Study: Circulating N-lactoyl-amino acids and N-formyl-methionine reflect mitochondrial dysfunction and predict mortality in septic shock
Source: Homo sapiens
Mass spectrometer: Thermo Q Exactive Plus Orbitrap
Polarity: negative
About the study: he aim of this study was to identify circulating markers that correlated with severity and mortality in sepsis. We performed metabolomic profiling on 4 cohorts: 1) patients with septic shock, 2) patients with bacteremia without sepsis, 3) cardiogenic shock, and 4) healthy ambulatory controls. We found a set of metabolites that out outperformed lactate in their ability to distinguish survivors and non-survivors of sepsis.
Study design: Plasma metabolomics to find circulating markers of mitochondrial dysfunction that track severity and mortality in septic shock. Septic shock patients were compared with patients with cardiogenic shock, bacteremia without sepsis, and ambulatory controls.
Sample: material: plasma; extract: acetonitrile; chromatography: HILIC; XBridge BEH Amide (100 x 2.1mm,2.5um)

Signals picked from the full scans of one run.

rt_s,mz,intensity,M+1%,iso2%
182,526.248,3.1e4,-,-
182,266.028,3.0e4,-,-
182,324.095,3.0e4,-,-
183,91.030,2.8e5,-,-
183,356.099,1.4e5,-,-
183,262.078,8.5e4,-,-
183,260.054,7.9e4,-,-
183,282.036,5.4e4,-,-
183,120.038,2.9e4,-,-
184,200.033,2.2e5,-,-
184,321.096,1.6e5,-,-
184,417.140,7.7e4,-,-
184,240.036,6.4e4,-,-
184,301.067,6.0e4,-,-
184,135.012,3.9e4,-,-
184,132.075,3.8e4,-,-
184,346.052,3.1e4,-,-
184,263.054,2.9e4,-,-
185,177.040,5.7e5,-,-
185,124.002,2.7e5,-,-
185,216.033,1.5e5,-,-
185,181.010,6.6e4,-,-
185,240.025,4.3e4,-,-
185,95.980,3.6e4,-,-
185,213.002,3.4e4,-,-
185,223.020,3.4e4,-,-
185,246.981,3.2e4,-,-
185,134.973,3.1e4,-,-
187,306.057,3.6e5,-,-
187,236.010,2.3e5,-,-
187,422.121,2.0e5,-,-
187,319.033,1.8e5,-,-
187,483.162,1.5e5,-,-
187,192.990,1.2e5,-,-
187,238.007,8.5e4,-,-
187,344.208,4.3e4,-,-
188,297.051,4.2e5,14,26
188,141.092,3.6e5,10,-
188,119.947,1.9e5,-,-
188,239.009,1.1e5,-,-
188,313.025,6.1e4,-,-
188,186.056,5.9e4,-,-
189,197.808,4.2e5,-,-
189,195.811,3.1e5,-,-
189,303.083,1.0e5,-,-
189,195.087,7.6e4,-,-
189,425.121,6.4e4,-,-
190,286.925,8.1e5,-,-
190,288.922,8.0e5,-,-
190,269.151,4.9e5,16,-
190,250.949,3.0e5,-,-
190,252.946,1.8e5,-,-
190,92.026,1.8e5,-,-
190,166.861,1.2e5,-,-
190,356.140,8.3e4,-,-
190,302.746,6.0e4,-,-
190,112.040,6.0e4,-,-
192,171.008,7.6e5,-,-
192,111.020,6.7e5,-,-
192,465.249,5.7e5,-,-
192,85.030,3.6e5,-,-
192,349.167,3.3e5,45,-
192,290.919,3.2e5,-,-
192,280.036,2.6e5,-,-
192,159.030,2.0e5,-,-
192,202.072,2.0e5,-,-
192,501.226,1.9e5,-,-
192,178.042,1.7e5,-,-
192,112.047,1.5e5,-,-
192,581.240,1.5e5,43,-
192,343.995,1.5e5,-,-
192,384.718,1.2e5,-,-
192,367.156,1.1e5,-,-
192,147.030,1.0e5,-,-
192,293.997,9.7e4,-,-
192,476.183,8.4e4,-,-
192,340.736,7.9e4,-,-
192,200.056,7.2e4,-,-
192,378.122,6.8e4,-,-
192,337.040,6.6e4,-,-
192,699.341,6.3e4,-,-
192,115.015,6.2e4,-,-
192,302.899,6.2e4,-,-
192,171.831,6.1e4,-,-
192,152.035,5.9e4,-,-
192,273.075,5.9e4,-,-
192,162.023,5.7e4,-,-
192,445.077,5.6e4,-,-
192,128.999,5.3e4,-,-
192,122.025,4.7e4,-,-
192,102.038,4.5e4,-,-
192,226.997,4.1e4,-,-
192,320.163,4.1e4,-,-
193,188.035,4.9e5,19,-
193,173.004,4.4e5,-,-
193,208.845,4.1e5,-,-
193,154.881,4.0e5,-,-
193,294.993,3.9e5,-,-
193,265.061,2.7e5,-,-
193,282.778,1.9e5,-,-
